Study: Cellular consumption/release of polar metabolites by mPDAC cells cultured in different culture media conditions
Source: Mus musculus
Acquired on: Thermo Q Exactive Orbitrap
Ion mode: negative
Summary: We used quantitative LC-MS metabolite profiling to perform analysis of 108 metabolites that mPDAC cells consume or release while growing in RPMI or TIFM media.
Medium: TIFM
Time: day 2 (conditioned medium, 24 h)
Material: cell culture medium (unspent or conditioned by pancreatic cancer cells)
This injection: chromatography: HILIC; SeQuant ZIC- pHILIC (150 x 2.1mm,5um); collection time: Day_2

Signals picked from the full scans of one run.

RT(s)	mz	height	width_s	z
288	376.894	2.1e4	44	-
289	336.901	1.1e5	94	-
291	258.923	7.6e4	167	-
291	118.034	6.1e4	11	-
291	280.117	2.7e4	16	-
291	257.927	2.2e4	28	-
292	139.065	2.1e5	17	-
292	90.020	1.8e5	16	-
292	134.062	2.7e4	17	-
292	104.004	2.2e4	16	-
294	276.934	8.1e4	171	-
294	135.946	5.4e4	12	-
295	389.095	4.7e4	18	1
295	91.031	3.7e4	15	-
295	159.490	3.4e4	14	-
295	115.005	3.1e4	13	-
295	637.952	2.7e4	28	-
296	77.015	5.6e4	24	-
296	352.019	2.5e4	12	-
297	132.013	7.5e4	17	-
297	162.962	3.0e4	49	-
297	94.973	2.5e4	14	-
297	145.985	2.4e4	65	-
298	284.943	1.6e5	12	-
298	252.886	7.9e4	52	-
298	267.093	5.5e4	12	-
298	133.015	3.4e4	16	-
298	132.031	2.4e4	28	-
298	160.063	2.2e4	17	-
298	168.052	2.1e4	19	-
300	185.014	7.6e4	14	-
300	154.949	6.9e4	59	-
300	112.972	3.4e4	13	-
300	362.921	3.0e4	11	-
300	865.186	2.1e4	17	-
301	298.916	9.1e4	169	-
301	286.940	2.0e4	8	-
302	231.046	5.8e4	19	-
302	131.036	3.1e4	31	-
303	122.026	2.9e4	31	-
